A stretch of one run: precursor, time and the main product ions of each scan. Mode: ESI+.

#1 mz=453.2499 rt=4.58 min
93.0688:7 99.0418:8 99.0822:9 123.0767:7 133.0852:9 135.1046:7 155.1021:7 165.0898:14 179.1111:8 183.1128:15 196.0679:8 213.0756:9 219.1286:7 229.1407:6 247.1304:7 263.0809:8 271.1381:10 278.1210:7 305.1559:8 313.7879:11 351.2071:10 353.1871:10 355.2007:8 373.2230:9 435.2454:10 439.2703:12 451.2601:66 453.2476:100

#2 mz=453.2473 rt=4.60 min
95.0834:9 123.0802:14 133.0826:11 135.1180:9 137.0946:10 167.0658:10 179.0700:23 193.1063:11 207.0969:10 225.1144:13 227.1310:13 229.1602:15 249.0678:12 251.1285:9 252.1529:9 256.2050:11 271.1816:11 275.1205:9 281.1454:12 291.1165:9 311.1717:10 340.1657:10 397.2591:9 401.1890:12 435.2374:14 450.2919:11 451.2653:98 453.2422:100

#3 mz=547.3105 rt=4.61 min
125.0670:25 125.0924:22 129.0898:23 139.0736:30 161.0795:20 189.1164:29 209.1348:21 213.1101:33 214.1104:21 227.1292:39 231.1195:28 245.1368:23 333.1672:21 341.1971:27 355.2092:41 356.2146:21 359.2078:100 360.2097:19 373.2172:55 374.2086:22 387.1984:28 387.2381:20 388.2103:19 401.2161:47 511.2853:41 529.2976:84 545.3104:69 545.3463:87

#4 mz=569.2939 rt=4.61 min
123.0423:6 125.0969:6 127.0708:5 149.0947:8 154.0905:4 177.0551:6 193.1230:7 209.0811:4 210.1026:4 221.1493:3 227.1277:4 251.1256:3 289.1827:6 309.1690:3 321.2221:5 353.2275:4 369.2593:3 381.1835:4 387.2344:4 395.2034:8 399.2636:4 409.1830:7 409.2209:6 426.1769:4 552.3147:5 566.3695:23 567.3113:27 569.2963:100

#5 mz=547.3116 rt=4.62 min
83.0858:23 107.0876:23 125.0955:25 129.0871:23 171.1012:20 175.1015:19 189.1113:24 213.1088:24 227.1286:47 231.1270:24 245.1403:24 246.1394:20 333.1746:28 341.1966:29 355.2185:23 359.2026:54 360.2131:25 369.2252:57 373.2178:43 387.1964:50 388.2393:23 401.2233:53 415.2310:29 511.2845:43 529.3049:100 544.3288:25 545.2753:39 545.3124:64

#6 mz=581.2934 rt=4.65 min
123.0394:9 124.0667:9 125.0948:9 143.1001:8 181.0871:8 186.1090:8 209.0792:8 213.1052:10 227.1196:9 260.1586:10 267.1541:9 277.1357:12 363.1848:8 363.2156:12 373.1734:8 379.2032:9 392.2625:8 393.1874:12 410.2054:8 463.2718:23 505.2678:9 543.3143:14 563.3507:10 578.3001:19 578.3340:43 578.3993:8 579.3462:100 581.2949:77

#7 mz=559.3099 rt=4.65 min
89.0587:64 121.1004:40 123.0815:43 125.0962:100 155.1003:42 171.1002:75 172.0746:50 173.0916:46 177.0901:46 181.0914:36 189.1111:66 223.1657:40 227.1387:69 227.1564:54 243.1575:38 266.1484:45 297.2003:35 299.1775:44 310.1466:39 355.2102:59 373.2340:35 396.2043:40 405.7070:38 443.2422:48 523.3729:43 541.2941:37 557.2690:53 557.3136:87

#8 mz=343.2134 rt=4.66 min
107.0084:7 123.0799:11 127.0993:6 155.1064:13 167.0665:9 175.1137:9 183.1203:6 189.1065:7 215.0192:6 216.0326:6 219.0574:6 228.0703:8 240.2302:8 247.1727:7 249.1266:9 249.1869:8 251.1994:7 257.1570:8 297.1479:11 297.2210:7 299.1260:8 326.7142:7 334.1483:7 335.1580:9 341.1868:8 341.2486:7 341.3224:12 343.2091:100

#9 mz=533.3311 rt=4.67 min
86.0356:15 125.0954:50 145.1027:18 171.1204:17 184.0724:91 217.1537:14 224.1407:21 246.1433:17 260.1527:20 265.1418:16 333.1640:17 335.2206:16 341.1644:16 345.2308:21 359.2389:24 373.2195:35 377.1972:23 387.2304:20 394.2233:16 418.2570:21 453.2681:14 497.3272:24 514.2765:17 515.3239:56 516.3346:22 518.3250:91 531.2444:18 531.2956:100

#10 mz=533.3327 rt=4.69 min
79.0552:13 83.0864:13 125.0976:13 129.0889:14 184.0730:20 213.1130:18 217.1410:27 227.1333:16 231.1253:25 245.1416:30 335.1826:15 345.2234:36 355.2096:34 357.2247:17 359.2495:22 373.2231:79 374.2258:13 377.2353:12 387.2379:100 388.2427:27 495.3340:14 497.3073:13 498.3189:14 515.3187:100 516.3273:23 518.3300:31 531.2935:67 531.3699:21

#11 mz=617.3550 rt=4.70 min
125.1014:19 213.1124:14 227.1280:30 245.9398:20 246.9206:18 247.9331:19 248.9158:24 269.9402:20 287.9465:27 289.9403:18 290.9283:20 305.1697:18 311.9472:20 329.9566:15 333.9503:16 373.9706:19 393.2325:15 393.9721:25 401.2303:22 413.9776:36 455.9835:14 475.9962:18 540.0098:100 581.3318:31 614.2658:22 614.3342:40 615.3030:16 615.3464:20

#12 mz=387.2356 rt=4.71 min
97.0635:9 109.1075:11 123.0833:8 126.1310:12 131.0886:8 137.1317:7 154.0933:11 165.0954:7 185.0784:8 197.0827:8 225.1202:9 231.1192:7 235.1146:8 237.0751:8 255.1087:7 270.1666:9 308.1812:7 342.2583:8 345.2772:7 355.1936:12 359.2624:7 365.6855:8 368.2134:9 369.3034:8 379.2299:7 380.6810:9 385.2573:15 387.2350:100

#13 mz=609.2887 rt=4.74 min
123.0815:8 125.0959:6 127.0756:5 133.0874:11 137.0878:9 149.0996:5 209.0780:7 209.1142:5 249.1451:5 263.0762:5 283.1485:6 349.2027:5 378.2291:5 423.1970:13 425.1480:7 435.2001:9 443.1816:5 447.2660:9 504.7910:6 519.2991:5 539.2723:6 592.3626:5 595.3484:7 606.3343:11 606.3983:15 607.3373:32 607.4457:6 609.2903:100

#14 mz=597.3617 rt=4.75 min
89.0593:12 135.1073:6 138.0957:7 171.1046:11 177.1098:14 209.1561:10 223.1329:9 225.9635:6 229.1603:6 274.1293:6 276.1672:6 285.1255:6 287.1177:8 293.1720:9 299.7044:6 304.1525:9 353.1632:6 382.2124:9 409.1779:12 479.2583:9 561.3431:8 581.3165:10 581.3687:11 594.3364:31 594.3851:8 595.3404:59 595.4431:9 597.3582:100

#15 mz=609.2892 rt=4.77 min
89.0609:12 97.0694:8 101.0607:10 125.0990:11 129.1013:9 133.0828:13 137.1015:12 149.0949:15 177.1277:8 211.0973:11 242.1658:8 250.1277:8 251.1203:13 273.1795:12 357.2483:10 370.2275:13 423.1978:15 435.2000:10 437.2144:10 489.1951:8 511.3206:10 594.6813:10 597.3563:8 606.2983:10 606.3394:21 606.4012:13 607.3392:30 609.2864:100

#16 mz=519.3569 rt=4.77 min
83.0551:11 85.0644:8 125.0971:19 133.0839:9 143.1082:12 147.1085:10 157.1033:8 173.0696:8 180.0616:8 199.1324:8 217.1444:13 291.1543:14 291.1857:12 307.1462:11 319.1779:8 359.2435:44 360.2470:25 360.3141:11 361.1957:12 403.2528:10 427.3073:9 487.3041:9 487.3384:14 501.3298:12 503.3433:8 517.2760:50 517.3126:100 517.3713:15

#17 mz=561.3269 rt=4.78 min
125.0990:17 153.0891:9 171.0993:14 189.1104:35 213.1132:32 227.1281:35 228.1335:9 231.1200:15 245.1418:30 246.1397:9 307.1500:9 355.2083:25 369.2290:32 370.2295:11 373.2223:50 374.2196:9 383.2924:10 387.2393:39 388.2423:17 401.2198:54 415.2300:13 416.2404:11 525.2998:29 526.3151:11 543.3148:100 544.3225:36 545.3256:17 559.3182:55

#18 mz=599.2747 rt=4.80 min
83.0863:12 89.0582:13 99.0826:12 151.0746:14 165.0878:12 173.1050:11 177.1281:12 181.1251:11 223.1341:14 227.1280:37 231.1588:12 231.1740:15 253.1817:13 343.1921:14 411.1761:27 415.2348:12 425.2014:17 439.1666:11 441.2115:15 459.1689:13 472.3203:11 481.3194:16 583.3489:15 596.3330:31 597.3116:64 597.6515:12 597.7440:14 599.2709:100

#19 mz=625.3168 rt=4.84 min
185.9512:2 204.9708:2 243.9415:5 245.9366:5 246.9221:3 247.9327:3 248.9142:2 267.9438:3 287.9492:3 288.9361:2 289.9457:5 291.9377:2 309.9506:2 351.9545:2 373.9663:2 393.9716:4 413.9762:3 415.9691:3 455.9830:3 475.9917:3 477.9922:5 540.0104:11 558.0219:3 622.0292:100 622.3999:2 623.0331:18 623.3052:3 625.3207:4

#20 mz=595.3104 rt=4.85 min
115.0767:2 165.0910:2 177.1171:3 183.1014:3 191.1246:4 205.1236:3 209.0806:5 249.1523:3 307.1826:2 333.1858:3 353.2848:2 361.2081:2 361.2422:4 377.1390:2 377.1924:4 409.2188:5 425.2262:2 435.2043:2 445.7213:2 457.2805:3 535.3090:3 541.3181:3 561.3193:2 585.0242:2 592.3408:5 592.4074:10 593.3401:21 595.3066:100

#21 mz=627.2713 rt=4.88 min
127.0446:8 166.0921:12 191.1104:9 195.0319:11 211.1687:11 213.0414:16 213.1089:11 221.1599:8 227.0549:15 227.1286:39 245.0681:14 249.0671:11 263.0750:15 319.1002:13 385.1890:8 415.1624:13 439.1604:29 453.1880:11 454.1916:8 455.1812:8 457.1705:17 458.1777:16 593.3048:9 624.0286:55 625.0254:10 625.3135:36 625.3617:19 627.2663:100

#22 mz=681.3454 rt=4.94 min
89.0585:10 123.0422:9 145.1036:9 177.1173:11 181.1260:11 195.0974:12 211.0938:11 226.1457:12 237.1351:9 267.1087:9 285.1176:9 335.2169:12 337.1792:10 393.2274:14 429.2372:13 493.2484:15 593.3058:9 660.3618:12 663.3773:11 669.9618:9 678.3185:12 678.4229:25 679.2848:12 679.3319:55 679.3920:31 679.4486:47 679.5004:9 681.3447:100

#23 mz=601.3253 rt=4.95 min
89.0584:13 133.0847:14 151.1115:9 163.1062:11 165.0891:11 171.1031:11 177.1121:14 189.1098:12 191.1299:9 213.1108:10 221.1403:9 227.1261:50 241.1463:9 379.2183:11 385.2684:10 397.2215:41 413.2172:61 414.2205:21 415.2368:24 416.2338:9 433.1979:10 565.3126:10 581.2943:9 583.3101:71 584.3219:33 585.3200:11 598.3269:100 599.3358:40

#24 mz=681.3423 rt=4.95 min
89.0596:23 102.0673:46 125.0954:25 181.0842:21 206.1226:20 211.0956:27 263.1449:19 309.1627:18 317.1753:17 324.2178:19 338.2652:22 359.1828:18 379.7326:21 383.1661:21 399.2159:21 456.2244:22 463.2797:19 493.2413:21 513.2048:23 521.3187:20 661.2312:18 671.8775:20 678.3420:23 678.4099:32 679.3371:100 679.3915:35 679.4250:59 679.4706:43

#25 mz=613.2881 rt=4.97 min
125.0981:19 141.0922:9 153.0891:11 191.1275:8 215.0574:7 227.1266:14 245.0723:12 263.0801:20 301.0966:20 363.2157:8 387.1719:15 387.2310:9 393.2238:8 421.2426:9 425.1824:38 425.2305:12 426.1886:17 427.2047:7 453.1822:10 454.2088:7 455.2082:7 469.2537:9 487.1912:8 597.3305:13 610.3214:9 611.3071:63 611.7187:8 613.2885:100

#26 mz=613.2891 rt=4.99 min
125.0976:10 133.0838:14 143.1092:10 157.0850:8 168.1077:9 205.0688:8 209.1171:10 227.0582:10 227.1250:18 245.0698:35 249.1477:11 263.0812:32 285.1081:8 301.1039:12 356.1958:8 369.1587:10 373.2188:10 415.2471:8 423.2009:9 425.1870:38 426.1877:11 453.1791:24 471.1928:10 597.3264:14 610.3443:12 611.3020:43 611.3468:47 613.2904:100

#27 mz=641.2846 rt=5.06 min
125.0939:5 133.0860:9 143.1114:7 153.0867:6 155.1061:9 177.1080:6 189.1160:5 213.1148:11 227.0596:12 227.1281:36 245.0688:28 263.0801:22 267.0730:6 301.0910:6 349.1589:7 420.2412:5 435.2511:5 453.1821:40 454.1885:11 455.2282:13 469.2408:6 471.1929:18 607.3007:5 625.3206:10 638.3782:8 639.3278:16 639.3769:14 641.2869:100

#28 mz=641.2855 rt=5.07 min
109.1036:4 111.0787:4 115.0769:4 125.0969:10 145.0851:5 171.1013:5 177.1111:6 227.0585:8 227.1292:29 228.1328:7 236.1147:4 245.0705:19 251.1640:4 263.0778:18 281.0921:5 285.1028:4 301.0934:6 415.1617:8 437.2368:4 453.1793:34 454.1794:9 471.1971:12 625.3227:8 637.9560:5 638.3947:7 639.3270:13 639.3860:7 641.2849:100

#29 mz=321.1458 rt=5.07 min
83.0842:9 107.0931:9 125.0958:36 140.1120:10 153.0219:26 169.0659:17 180.0695:9 189.1170:17 191.0460:9 205.1684:12 209.0432:10 225.0300:11 227.0560:59 245.0695:100 246.0648:9 255.1238:10 257.1848:8 260.9826:14 263.0816:74 267.1688:9 271.1479:11 274.1582:10 288.0409:8 302.2220:8 312.3691:9 319.1074:14 319.1892:9 321.1431:39

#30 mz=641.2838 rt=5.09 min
133.0849:6 149.0993:5 182.9527:5 189.1019:4 209.0455:8 213.0979:7 221.1418:5 227.0596:10 227.1298:29 228.1361:6 232.1290:4 241.0728:5 245.0713:11 247.0893:5 263.0789:7 317.1723:5 383.2064:9 401.2222:5 415.1623:5 453.1808:24 454.1847:16 469.2487:6 471.1858:13 638.3599:9 638.4378:7 639.3362:18 639.3859:11 641.2841:100

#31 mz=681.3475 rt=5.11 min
125.0956:7 133.0869:11 162.1088:4 167.0974:4 179.1143:3 181.1247:4 184.0747:8 227.1272:9 237.0971:4 263.0824:3 297.1724:4 315.1691:4 335.2160:4 367.2127:6 493.2388:9 495.2368:5 577.3480:4 584.3238:3 603.3435:4 629.3470:4 647.2988:4 667.3635:3 678.3262:4 678.3764:9 678.4329:5 679.3471:11 679.4578:24 681.3481:100

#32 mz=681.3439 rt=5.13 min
115.0765:6 133.0902:11 149.0975:6 162.1088:6 167.1085:9 177.0538:6 177.1122:11 184.0736:20 227.1427:7 275.1672:8 305.1995:6 319.1864:8 335.1909:7 359.2301:6 361.2158:7 365.1858:6 367.1985:8 437.1724:6 437.2205:17 438.2231:9 445.1894:6 493.2432:8 495.2719:8 678.3121:10 679.3598:29 679.4019:28 679.4590:65 681.3431:100

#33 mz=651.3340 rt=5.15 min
89.0613:19 113.0655:8 133.0853:25 153.1024:7 158.1119:7 173.1002:11 177.1170:20 184.0728:17 191.1331:12 193.7804:10 213.1453:10 225.1631:9 228.1409:9 233.1278:9 257.1683:7 265.1647:9 307.1511:10 311.2392:7 335.2208:10 339.2278:7 463.2276:9 473.2327:8 615.3403:8 648.3361:9 648.3973:11 649.3442:34 649.4178:18 651.3433:100

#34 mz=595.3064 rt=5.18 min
87.0425:3 125.0970:3 131.0664:4 133.0876:4 151.1105:2 161.1327:3 169.0859:3 209.1155:2 211.0947:3 227.1269:4 337.2183:3 355.2111:3 369.1986:3 381.2233:2 407.2066:7 407.2481:4 437.2113:2 437.2443:4 440.2029:3 553.3334:3 557.3644:2 577.3137:3 577.3712:3 579.3658:3 592.3307:3 592.3908:4 593.3325:26 595.3104:100

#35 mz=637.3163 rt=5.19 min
89.0611:13 127.1115:16 133.0848:16 165.0911:20 167.1056:15 177.1111:11 189.1141:11 247.1288:9 250.1612:9 251.1396:11 265.1414:11 305.1668:10 333.1658:10 363.2035:10 387.2219:16 427.2213:15 519.3246:10 583.3051:14 584.3646:11 603.3226:9 633.3637:15 633.4272:18 634.3317:22 634.3702:26 635.0793:10 635.3322:37 635.4265:27 637.3206:100

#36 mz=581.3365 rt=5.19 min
125.0972:24 143.0276:13 145.1059:16 151.0754:12 177.1124:15 191.0731:11 208.1144:12 250.1228:11 264.1730:12 267.1229:20 267.1583:15 291.1198:13 297.2173:12 299.1946:15 318.1864:12 323.1912:13 336.2262:11 397.2222:11 508.2992:14 521.2958:13 535.2562:12 547.3513:12 561.3827:19 577.3307:13 578.3348:28 579.3444:100 579.4258:20 581.3360:66

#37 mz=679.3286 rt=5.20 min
99.0481:7 117.0947:11 133.0863:18 151.1015:8 155.1044:10 184.0748:23 203.0344:7 205.1219:8 211.1060:8 227.1280:17 233.1494:9 243.1433:7 296.1960:8 317.1671:7 332.2018:8 337.1026:7 337.2915:11 409.2040:9 491.2222:13 503.3112:12 503.3495:8 522.0645:8 675.4911:8 676.3143:12 676.4161:8 677.0804:15 677.3871:33 679.3313:100

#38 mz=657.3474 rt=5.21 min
125.0998:31 133.0843:37 168.1066:20 171.1017:49 177.1104:36 189.1132:31 191.1293:31 225.1178:17 227.1301:96 245.1379:18 344.1897:19 355.1971:16 397.2228:81 398.2325:19 415.2292:44 469.2407:100 470.2488:41 495.2747:17 568.1279:16 621.3322:51 623.3395:18 639.3425:100 640.3336:37 641.3570:16 654.3557:33 654.4791:17 655.3718:53 657.3450:20

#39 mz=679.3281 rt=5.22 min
89.0611:10 103.0789:8 133.0869:16 151.0747:7 153.1029:8 173.1185:11 175.1086:8 184.0740:15 189.1160:14 211.1418:7 219.1398:7 221.1532:7 227.1253:19 235.1281:8 334.2009:7 335.1845:8 349.8522:7 351.2218:10 471.2429:11 471.3507:7 491.2289:14 492.2291:9 675.4247:11 676.4057:7 676.7503:14 677.0707:11 677.3864:33 679.3315:100

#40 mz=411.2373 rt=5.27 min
85.0644:3 95.0472:4 101.0918:4 109.0650:4 119.0856:5 123.1242:5 137.1321:5 151.0742:3 167.1083:6 177.0837:4 181.0723:4 197.1141:4 198.1373:3 231.1537:4 242.1257:4 250.1188:5 285.0985:5 291.1517:5 325.2612:3 329.2549:4 343.0368:4 354.6589:4 362.1821:4 371.0762:3 393.3141:4 409.2278:9 409.2649:9 411.2349:100

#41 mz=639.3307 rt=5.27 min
81.0617:4 87.0460:5 109.0647:5 124.0817:5 125.0958:12 131.0664:5 177.1191:5 195.1358:4 199.1717:4 221.1176:4 227.1256:7 253.1479:5 279.2008:6 293.2128:4 331.1894:5 335.2189:5 451.2318:8 557.1962:4 609.3569:6 622.3255:4 622.4046:5 628.3049:5 636.3887:4 636.8836:4 637.3194:23 637.3660:15 637.3924:15 639.3370:100

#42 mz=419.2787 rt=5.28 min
82.0749:4 123.0849:3 127.1170:3 157.0991:8 161.0636:3 161.0963:4 173.0989:3 175.0718:4 184.0702:5 195.0441:4 203.0696:3 229.0991:3 256.1760:3 260.1549:3 280.2595:3 290.0417:3 298.2813:3 317.2054:3 318.1124:3 322.1658:4 323.1844:4 339.7311:4 397.1654:3 400.6832:4 417.1725:3 417.2609:22 417.3208:4 419.2763:100

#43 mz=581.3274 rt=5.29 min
86.0677:6 102.0647:10 123.0802:7 124.0820:7 135.1001:6 177.1295:9 189.1087:13 193.0761:7 219.1726:7 223.1331:7 248.1281:6 251.1192:6 251.1602:13 253.1389:6 265.1807:8 274.1183:6 303.1826:6 330.1982:8 353.2203:7 393.2223:12 399.2013:7 401.2155:7 413.2150:11 421.2249:18 578.3290:19 579.3428:64 579.4325:6 581.3284:100

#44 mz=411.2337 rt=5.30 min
93.0699:7 121.0998:12 133.0646:14 147.0766:7 155.1044:8 161.1104:8 165.0541:6 165.1256:6 167.1489:7 183.1035:8 183.1456:6 211.0944:13 212.0950:6 223.1411:6 245.0700:6 248.1107:8 263.2423:8 293.2038:11 299.1761:7 309.0650:7 311.1656:8 327.1841:7 375.2356:8 380.6890:7 393.2373:7 408.3214:9 409.2300:7 411.2358:100

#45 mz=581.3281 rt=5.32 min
93.0748:3 123.1086:3 125.0942:3 133.0863:3 151.0921:3 184.0722:3 193.1213:3 195.1027:3 227.1276:4 230.1058:3 254.1442:3 279.1634:3 303.1463:3 327.2049:4 371.2434:4 393.2304:10 400.3098:3 405.2272:3 409.1853:3 409.2241:5 421.2218:5 422.2064:4 437.2419:3 567.3159:4 578.3343:8 578.4186:4 579.3487:17 581.3287:100

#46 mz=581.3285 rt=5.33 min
99.0790:2 125.0996:3 133.0855:4 195.1048:2 221.1340:2 245.0623:3 257.8060:2 263.2333:3 265.1381:2 267.1504:3 298.1608:3 319.2324:2 339.1923:3 348.1546:3 393.2237:5 409.2169:3 409.2450:3 410.2299:2 411.2398:2 421.2159:4 422.2123:3 463.2679:4 565.2956:3 565.3316:3 578.3384:12 579.2847:8 579.3507:22 581.3318:100

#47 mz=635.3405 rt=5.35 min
124.0811:3 133.0868:5 173.1219:3 187.0983:4 227.1250:3 247.1645:3 250.1263:3 252.0835:3 319.2229:11 320.2206:3 321.1847:4 337.1958:3 339.1912:3 352.2243:3 363.7041:4 373.1954:3 410.2173:4 446.3308:3 447.2250:5 501.2919:4 508.8090:3 569.3328:3 601.3868:4 618.3839:3 631.3553:3 632.3555:7 633.3660:18 635.3375:100

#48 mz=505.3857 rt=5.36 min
89.0595:5 135.0814:8 149.0882:4 153.0936:4 189.1298:4 225.1005:35 226.0968:4 227.1077:5 229.1645:4 259.1329:8 263.0675:7 279.1570:6 282.2808:7 296.0846:4 307.1895:4 335.2151:5 342.2635:5 343.2286:4 350.3183:67 351.3192:30 353.3298:4 383.2462:4 485.3017:5 487.3426:4 502.3261:8 503.3029:40 503.3374:24 505.3878:100

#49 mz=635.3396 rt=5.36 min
89.0610:9 102.0676:6 155.1032:5 161.1221:10 167.1077:9 184.0762:7 188.1020:5 189.1094:6 204.1373:8 227.1339:10 249.1168:11 300.1929:5 305.1664:5 353.2174:6 359.1943:6 359.7523:7 381.1661:6 406.2293:6 428.2226:6 443.2474:5 447.2357:6 465.3004:6 565.0562:6 615.3682:8 632.3481:8 633.3554:41 633.3987:15 635.3376:100

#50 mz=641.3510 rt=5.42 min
125.0959:9 133.0925:8 163.1125:20 171.1008:13 203.1054:8 204.1152:10 227.1275:100 228.1246:17 247.0860:13 302.1817:8 333.2073:10 333.2622:8 361.2035:12 397.2185:27 415.2330:29 416.2311:21 433.2548:8 437.2141:11 453.2539:26 454.2573:14 457.2927:9 495.2764:9 607.3998:8 621.5024:8 623.3381:30 625.3483:14 639.3318:20 639.3746:26

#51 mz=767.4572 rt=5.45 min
83.0508:4 133.0850:7 173.0994:4 189.1100:5 227.1292:9 239.0881:4 283.0166:5 397.2211:4 398.2422:4 437.2147:4 511.3427:5 523.3571:4 556.3120:3 561.3512:5 577.3338:3 579.3456:6 580.3511:4 619.2952:3 674.1440:3 747.3936:4 749.4471:5 763.4213:7 764.4144:6 764.4621:4 764.5139:3 765.4007:9 765.4504:24 767.4570:100
